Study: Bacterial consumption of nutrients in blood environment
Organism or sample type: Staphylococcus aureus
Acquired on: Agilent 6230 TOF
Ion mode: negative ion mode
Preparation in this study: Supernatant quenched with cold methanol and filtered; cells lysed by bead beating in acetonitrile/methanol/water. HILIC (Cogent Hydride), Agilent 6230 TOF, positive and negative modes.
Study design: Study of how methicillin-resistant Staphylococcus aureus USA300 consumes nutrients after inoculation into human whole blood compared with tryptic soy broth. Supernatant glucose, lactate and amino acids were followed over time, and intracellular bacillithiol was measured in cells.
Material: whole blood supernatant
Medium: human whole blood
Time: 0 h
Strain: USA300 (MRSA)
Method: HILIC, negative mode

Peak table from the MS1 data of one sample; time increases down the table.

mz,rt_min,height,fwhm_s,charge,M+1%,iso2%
443.176,1.31,3.6e4,12,-,-,-
367.053,1.31,2.3e4,4,-,-,-
350.088,1.31,2.2e4,5,-,-,-
303.069,1.31,1.9e4,5,-,-,-
369.062,1.31,1.8e4,6,-,-,-
162.028,1.31,1.4e4,10,-,-,-
479.154,1.31,1.0e4,7,-,-,-
768.338,1.31,6.5e3,6,-,-,-
362.065,1.33,2.2e4,19,-,-,-
326.086,1.33,2.1e4,16,-,-,-
152.015,1.33,1.7e4,17,-,-,-
172.029,1.33,1.6e4,6,-,-,-
272.043,1.33,1.3e4,7,-,-,-
232.050,1.35,4.0e4,6,-,-,-
417.144,1.35,3.3e4,8,-,-,-
204.041,1.35,3.3e4,7,-,-,-
342.046,1.35,2.7e4,5,-,-,-
313.075,1.35,2.3e4,11,-,-,-
366.056,1.35,1.7e4,5,-,-,-
116.033,1.35,1.6e4,11,-,-,-
375.139,1.35,1.3e4,8,-,-,-
178.040,1.35,1.2e4,8,-,-,-
274.058,1.35,1.1e4,9,-,-,-
307.056,1.35,1.1e4,8,-,-,-
464.300,1.35,8.8e3,4,-,-,-
438.116,1.35,6.8e3,5,-,-,-
392.134,1.36,3.0e4,10,-,-,-
355.102,1.36,2.5e4,5,-,-,-
242.117,1.36,1.9e4,7,-,-,-
323.051,1.36,1.9e4,6,-,-,-
408.132,1.36,1.4e4,10,-,-,-
201.967,1.36,1.4e4,7,-,-,-
220.790,1.36,1.4e4,6,-,-,-
410.141,1.36,1.4e4,10,-,-,-
214.011,1.36,1.2e4,5,-,-,-
567.309,1.36,1.1e4,13,-,-,-
420.135,1.36,1.1e4,6,-,-,-
432.140,1.36,1.1e4,4,-,-,-
207.959,1.36,1.1e4,3,-,-,-
444.176,1.36,9.9e3,12,-,-,-
316.107,1.36,7.8e3,8,-,-,-
222.036,1.36,6.8e3,5,-,-,-
403.136,1.38,4.1e4,5,1,38,-
226.021,1.38,3.3e4,7,-,-,-
487.189,1.38,3.2e4,4,-,-,-
357.144,1.38,3.2e4,5,-,-,-
222.789,1.38,3.2e4,5,-,-,-
130.047,1.38,2.9e4,15,-,-,-
224.788,1.38,2.2e4,7,-,-,-
394.120,1.38,1.8e4,9,-,-,-
184.020,1.38,1.6e4,7,-,-,-
293.054,1.38,1.5e4,12,-,-,-
465.161,1.38,1.4e4,4,-,-,-
418.134,1.38,1.4e4,10,-,-,-
393.126,1.38,1.4e4,6,-,-,-
132.029,1.38,1.4e4,21,-,-,-
225.888,1.38,1.4e4,10,-,-,-
554.289,1.38,1.4e4,4,-,-,-
461.206,1.38,1.3e4,9,-,-,-
300.071,1.38,1.0e4,16,-,-,-
406.136,1.38,9.7e3,6,-,-,-
425.145,1.38,8.2e3,7,-,-,-
464.165,1.38,8.0e3,8,-,-,-
305.051,1.38,7.3e3,6,-,-,-
414.119,1.38,7.2e3,6,-,-,-
193.813,1.40,4.2e4,8,-,-,-
228.103,1.40,3.8e4,4,-,-,-
254.077,1.40,3.8e4,8,-,-,-
341.091,1.40,3.4e4,4,-,-,-
471.176,1.40,2.7e4,3,-,-,-
290.095,1.40,2.6e4,4,-,-,-
198.806,1.40,2.4e4,7,-,-,-
173.839,1.40,2.3e4,4,-,-,-
197.023,1.40,2.0e4,16,-,-,-
419.136,1.40,1.9e4,8,-,-,-
120.037,1.40,1.9e4,16,-,-,-
539.275,1.40,1.8e4,6,-,-,-
196.809,1.40,1.8e4,7,-,-,-
183.033,1.40,1.2e4,6,-,-,-
229.104,1.40,1.1e4,6,-,-,-
162.973,1.40,9.7e3,4,-,-,-
203.797,1.40,9.4e3,9,-,-,-
252.066,1.40,9.1e3,7,-,-,-
70.945,1.41,4.0e4,7,-,-,-
72.942,1.41,3.2e4,7,-,-,-
204.088,1.41,3.0e4,6,-,-,-
459.156,1.41,2.2e4,6,-,-,-
175.837,1.41,2.2e4,4,-,-,-
390.175,1.41,2.1e4,13,-,-,-
447.198,1.41,1.9e4,5,-,-,-
108.901,1.41,1.8e4,22,-,-,-
84.975,1.41,1.7e4,37,-,-,-
110.898,1.41,1.5e4,22,-,-,-
96.921,1.41,1.0e4,26,-,-,-
74.940,1.41,7.9e3,4,-,-,-
237.065,1.43,1.8e4,5,-,-,-
571.495,1.43,1.8e4,8,1,39,51
495.135,1.43,1.7e4,9,-,-,-
553.293,1.43,1.6e4,7,-,-,-
287.059,1.43,1.4e4,7,-,-,-
424.156,1.43,1.3e4,7,-,-,-
735.452,1.43,1.0e4,6,-,-,-
343.068,1.43,9.6e3,10,-,-,-
80.216,1.43,9.2e3,9,-,-,-
303.059,1.45,3.6e4,4,-,-,-
588.198,1.45,1.3e4,9,-,-,-
205.837,1.45,6.3e3,7,-,-,-
304.883,1.48,1.6e4,4,-,-,-
214.781,1.48,1.6e4,5,-,-,-
216.779,1.48,1.5e4,5,-,-,-
1038.018,1.48,7.2e3,17,-,-,-
494.114,1.50,1.5e4,7,-,-,-
447.091,1.50,9.8e3,8,-,-,-
299.880,1.50,8.2e3,8,-,-,-
601.098,1.50,8.1e3,5,-,-,-
224.981,1.51,3.5e4,8,-,-,-
209.807,1.51,3.4e4,19,-,-,-
196.038,1.51,3.3e4,7,-,-,-
188.990,1.51,2.6e4,10,-,-,-
377.059,1.51,2.3e4,6,-,-,-
176.958,1.51,1.8e4,8,-,-,-
301.878,1.51,1.1e4,9,-,-,-
156.866,1.51,1.0e4,13,-,-,-
178.952,1.51,1.0e4,10,-,-,-
303.880,1.51,7.9e3,5,-,-,-
139.995,1.51,7.4e3,7,-,-,-
288.876,1.53,4.2e4,7,-,-,-
290.872,1.53,3.8e4,7,-,-,-
421.179,1.53,3.4e4,4,-,-,-
319.056,1.53,2.8e4,8,-,-,-
318.046,1.53,2.6e4,5,-,-,-
207.813,1.53,2.4e4,19,-,-,-
263.898,1.53,2.2e4,5,-,-,-
547.041,1.53,2.0e4,7,-,-,-
211.804,1.53,1.9e4,18,-,-,-
265.898,1.53,1.8e4,5,-,-,-
525.059,1.53,1.7e4,6,-,-,-
373.006,1.53,1.7e4,12,-,-,-
138.980,1.53,1.6e4,11,-,-,-
292.870,1.53,1.5e4,6,-,-,-
261.901,1.53,1.4e4,4,-,-,-
271.071,1.53,1.4e4,11,-,-,-
431.128,1.53,1.1e4,4,-,-,-
352.092,1.53,1.0e4,6,-,-,-
508.056,1.53,8.2e3,4,-,-,-
715.072,1.53,8.0e3,4,-,-,-
246.936,1.53,8.0e3,4,-,-,-
541.036,1.53,6.3e3,5,-,-,-
469.228,1.55,4.1e4,3,-,-,-
441.199,1.55,3.0e4,7,-,-,-
358.044,1.55,2.8e4,15,-,-,-
392.123,1.55,2.3e4,5,-,-,-
357.143,1.55,2.3e4,4,-,-,-
372.114,1.55,2.2e4,6,-,-,-
151.025,1.55,1.6e4,16,-,-,-
304.056,1.55,1.2e4,6,-,-,-
303.999,1.55,9.5e3,7,-,-,-
298.063,1.55,9.4e3,5,-,-,-
194.934,1.55,7.4e3,7,-,-,-
524.174,1.55,6.8e3,6,-,-,-
1053.872,1.56,3.1e4,14,1,24,-
427.105,1.56,2.5e4,4,-,-,-
337.060,1.56,2.4e4,9,-,-,-
111.008,1.56,1.0e4,9,-,-,-
306.919,1.56,7.6e3,6,-,-,-
164.834,1.58,3.3e4,17,-,-,-
228.104,1.58,2.8e4,6,-,-,-
313.066,1.58,2.3e4,6,-,-,-
396.131,1.58,2.1e4,5,-,-,-
157.861,1.58,1.8e4,23,-,-,-
173.049,1.58,1.5e4,5,-,-,-
417.111,1.58,1.3e4,6,-,-,-
526.254,1.58,1.2e4,5,-,-,-
985.006,1.58,6.3e3,13,-,-,-
262.069,1.60,3.4e4,8,-,-,-
144.030,1.60,3.3e4,12,-,-,-
320.098,1.60,2.5e4,5,-,-,-
471.175,1.60,2.1e4,6,-,-,-
107.992,1.60,2.1e4,21,-,-,-
285.072,1.60,1.9e4,9,-,-,-
197.027,1.60,1.8e4,10,-,-,-
147.034,1.60,1.4e4,7,-,-,-
257.816,1.60,1.3e4,11,-,-,-
556.251,1.60,1.3e4,7,-,-,-
540.271,1.60,1.3e4,7,-,-,-
418.128,1.60,1.3e4,6,-,-,-
338.099,1.60,1.1e4,8,-,-,-
322.096,1.60,1.1e4,6,-,-,-
220.031,1.60,1.1e4,24,-,-,-
451.149,1.60,1.1e4,12,-,-,-
464.175,1.60,9.2e3,4,-,-,-
344.105,1.60,7.3e3,9,-,-,-
602.200,1.60,7.3e3,5,-,-,-
259.811,1.60,7.1e3,5,-,-,-
158.851,1.60,6.2e3,11,-,-,-
259.020,1.61,3.6e4,14,-,-,-
114.992,1.61,3.4e4,17,-,-,-
63.992,1.61,2.9e4,20,-,-,-
429.163,1.61,2.8e4,5,-,-,-
457.193,1.61,2.7e4,4,-,-,-
196.046,1.61,2.6e4,8,-,-,-
62.987,1.61,2.4e4,20,-,-,-
329.114,1.61,2.3e4,7,-,-,-
325.077,1.61,2.2e4,6,-,-,-
495.143,1.61,1.7e4,5,-,-,-
382.113,1.61,1.7e4,6,-,-,-
433.177,1.61,1.5e4,7,-,-,-
512.239,1.61,1.2e4,8,-,-,-
459.156,1.63,3.6e4,8,1,30,-
130.956,1.63,2.0e4,34,-,-,-
324.095,1.63,1.8e4,8,-,-,-
309.085,1.63,1.4e4,8,-,-,-
435.129,1.63,1.2e4,7,-,-,-
256.010,1.63,1.1e4,9,-,-,-
154.922,1.63,9.1e3,4,-,-,-
188.088,1.63,7.9e3,6,-,-,-
100.002,1.63,6.5e3,10,-,-,-
231.094,1.65,1.9e4,9,-,-,-
410.133,1.65,1.8e4,7,-,-,-
230.083,1.65,1.8e4,5,-,-,-
437.146,1.65,1.7e4,5,-,-,-
496.172,1.65,1.4e4,8,-,-,-
372.104,1.65,1.2e4,10,-,-,-
358.113,1.65,1.1e4,8,-,-,-
354.103,1.65,1.1e4,8,-,-,-
558.235,1.65,9.1e3,5,-,-,-
464.183,1.65,8.9e3,6,-,-,-
627.186,1.65,6.7e3,4,-,-,-
377.063,1.66,4.3e4,16,-,-,-
378.142,1.66,4.0e4,8,-,-,-
370.083,1.66,3.7e4,16,-,-,-
369.071,1.66,3.1e4,6,-,-,-
287.049,1.66,2.6e4,5,-,-,-
181.056,1.66,1.9e4,10,-,-,-
386.112,1.66,1.7e4,5,-,-,-
343.078,1.66,1.4e4,5,-,-,-
438.150,1.66,1.1e4,7,-,-,-
572.228,1.66,7.6e3,10,-,-,-
325.072,1.68,3.5e4,9,-,-,-
463.193,1.68,2.6e4,17,-,-,-
94.980,1.68,2.2e4,7,-,-,-
306.058,1.68,2.2e4,8,-,-,-
501.151,1.68,2.0e4,6,-,-,-
619.284,1.68,1.8e4,6,-,-,-
588.202,1.68,1.5e4,7,-,-,-
417.100,1.68,1.2e4,5,-,-,-
595.280,1.68,1.1e4,7,-,-,-
761.034,1.68,8.1e3,4,-,-,-
284.046,1.68,8.0e3,8,-,-,-
485.085,1.70,3.9e4,6,-,-,-
583.269,1.70,3.5e4,8,1,33,-
549.088,1.70,2.6e4,4,-,-,-
597.293,1.70,2.0e4,12,-,-,-
403.099,1.70,1.7e4,5,-,-,-
563.105,1.70,1.7e4,5,-,-,-
759.226,1.70,1.4e4,4,-,-,-
599.304,1.70,1.0e4,4,-,-,-
142.927,1.71,3.2e4,6,-,-,-
116.924,1.71,1.4e4,5,-,-,-
643.217,1.71,1.4e4,8,-,-,-
753.402,1.71,9.2e3,4,-,-,-
623.035,1.73,2.0e4,7,-,-,-
287.998,1.73,1.3e4,6,-,-,-
601.052,1.75,2.5e4,5,-,-,-
455.009,1.75,2.2e4,11,-,-,-
721.013,1.75,2.0e4,6,-,-,-
741.186,1.75,1.1e4,7,-,-,-
296.056,1.75,1.0e4,5,-,-,-
190.017,1.76,3.5e4,22,-,-,-
259.003,1.76,3.3e4,6,-,-,-
624.326,1.76,2.6e4,11,-,-,-
320.098,1.76,2.3e4,6,-,-,-
173.048,1.76,2.0e4,6,-,-,-
375.034,1.76,1.7e4,6,-,-,-
390.100,1.76,1.5e4,15,-,-,-
552.985,1.76,1.5e4,6,-,-,-
255.052,1.76,1.4e4,6,-,-,-
1058.895,1.76,1.1e4,16,-,-,-
481.076,1.76,1.1e4,4,-,-,-
237.983,1.78,3.5e4,45,-,-,-
610.313,1.78,3.4e4,10,1,45,-
138.971,1.78,3.2e4,26,-,-,-
263.015,1.78,3.2e4,11,-,-,-
407.127,1.78,3.1e4,12,-,-,-
176.943,1.78,2.5e4,7,-,-,-
254.049,1.78,2.2e4,6,-,-,-
306.082,1.78,2.1e4,5,-,-,-
289.023,1.78,2.0e4,10,-,-,-
273.037,1.78,1.7e4,12,-,-,-
224.038,1.78,1.1e4,8,-,-,-
516.207,1.78,9.6e3,5,-,-,-
196.925,1.80,3.6e4,5,-,-,-
382.102,1.80,3.3e4,10,-,-,-
212.927,1.80,3.2e4,8,-,-,-
353.085,1.80,3.1e4,8,-,-,-
596.296,1.80,2.9e4,7,-,-,-
221.951,1.80,2.8e4,5,-,-,-
475.223,1.80,2.7e4,4,-,-,-
496.179,1.80,2.5e4,10,-,-,-
503.217,1.80,2.5e4,5,-,-,-
133.945,1.80,2.4e4,11,-,-,-
103.003,1.80,2.1e4,8,-,-,-
192.941,1.80,2.1e4,6,-,-,-
158.951,1.80,1.9e4,6,-,-,-
159.021,1.80,1.9e4,5,-,-,-
496.302,1.80,1.8e4,8,-,-,-
158.985,1.80,1.8e4,8,-,-,-
273.042,1.80,1.7e4,10,-,-,-
295.044,1.80,1.6e4,18,-,-,-
138.886,1.80,1.4e4,6,-,-,-
839.161,1.80,1.4e4,9,-,-,-
171.057,1.80,1.2e4,6,-,-,-
317.048,1.80,1.2e4,7,-,-,-
249.963,1.80,1.1e4,33,-,-,-
245.044,1.81,4.1e4,10,-,-,-
173.983,1.81,3.8e4,6,-,-,-
223.042,1.81,3.6e4,34,-,-,-
872.308,1.81,3.3e4,13,1,47,-
265.140,1.81,2.5e4,11,-,-,-
129.019,1.81,2.4e4,26,-,-,-
247.040,1.81,2.4e4,10,-,-,-
189.011,1.81,2.3e4,9,-,-,-
509.226,1.81,2.2e4,13,-,-,-
421.139,1.81,2.2e4,23,-,-,-
351.082,1.81,2.1e4,6,-,-,-
471.141,1.81,2.1e4,8,-,-,-
522.311,1.81,2.0e4,5,-,-,-
321.036,1.81,2.0e4,9,-,-,-
147.027,1.81,1.8e4,24,-,-,-
303.043,1.81,1.7e4,7,-,-,-
524.200,1.81,1.6e4,5,-,-,-
213.010,1.81,1.5e4,28,-,-,-
549.243,1.81,1.5e4,7,-,-,-
248.050,1.81,1.5e4,8,-,-,-
419.122,1.81,1.4e4,12,-,-,-
214.922,1.81,1.3e4,5,-,-,-
94.984,1.81,1.2e4,4,-,-,-
329.144,1.81,1.1e4,6,-,-,-
221.032,1.83,2.9e4,8,-,-,-
501.155,1.83,2.5e4,14,-,-,-
244.058,1.83,2.2e4,6,-,-,-
739.381,1.83,1.7e4,17,-,-,-
536.238,1.83,1.6e4,17,-,-,-
284.053,1.83,1.0e4,6,-,-,-
378.919,1.83,9.4e3,21,-,-,-
350.110,1.85,3.7e4,12,-,-,-
1057.893,1.85,3.5e4,133,-,-,-
440.139,1.85,3.5e4,8,-,-,-
558.243,1.85,2.8e4,8,-,-,-
1056.916,1.85,2.7e4,132,-,-,-
146.958,1.85,2.1e4,18,-,-,-
535.115,1.85,1.5e4,5,-,-,-
324.088,1.85,1.4e4,7,-,-,-
326.070,1.85,1.3e4,9,-,-,-
500.196,1.85,1.2e4,4,-,-,-
264.934,1.85,1.2e4,25,-,-,-
544.228,1.86,3.7e4,8,-,-,-
417.078,1.86,3.3e4,32,-,-,-
711.358,1.86,3.2e4,23,1,47,-
557.259,1.86,3.0e4,13,-,-,-
741.370,1.86,2.6e4,23,1,47,-
294.050,1.86,2.5e4,9,-,-,-
725.369,1.86,2.5e4,22,-,-,-
684.315,1.86,2.3e4,10,-,-,-
584.233,1.86,2.2e4,5,-,-,-
303.048,1.86,2.2e4,5,-,-,-
755.379,1.86,2.0e4,22,-,-,-
613.289,1.86,1.9e4,12,-,-,-
538.199,1.86,1.8e4,6,-,-,-
603.255,1.86,1.8e4,18,-,-,-
358.119,1.86,1.8e4,4,-,-,-
436.146,1.86,1.7e4,6,-,-,-
549.095,1.86,1.6e4,12,-,-,-
794.424,1.86,1.5e4,18,-,-,-
484.180,1.86,1.4e4,7,-,-,-
450.188,1.86,1.3e4,29,-,-,-
390.870,1.86,1.3e4,13,-,-,-
546.210,1.86,1.2e4,6,-,-,-
731.330,1.86,1.2e4,5,-,-,-
745.340,1.86,1.2e4,4,-,-,-
418.099,1.86,1.1e4,7,-,-,-
700.175,1.88,3.4e4,11,1,31,-
401.127,1.88,3.0e4,4,-,-,-
472.165,1.88,2.0e4,8,-,-,-
780.405,1.88,2.0e4,19,-,-,-
630.292,1.88,1.6e4,19,-,-,-
623.245,1.88,1.1e4,11,-,-,-
92.927,1.88,1.0e4,5,-,-,-
782.380,1.88,1.0e4,6,-,-,-
583.200,1.90,3.8e4,22,-,-,-
405.146,1.90,3.5e4,8,-,-,-
543.138,1.90,3.4e4,11,-,-,-
683.308,1.90,3.2e4,7,-,-,-
656.276,1.90,3.1e4,9,-,-,-
133.925,1.90,2.5e4,4,-,-,-
355.060,1.90,2.3e4,5,-,-,-
468.152,1.90,2.3e4,11,-,-,-
516.200,1.90,2.2e4,6,-,-,-
475.193,1.90,1.9e4,4,-,-,-
585.253,1.90,1.8e4,23,-,-,-
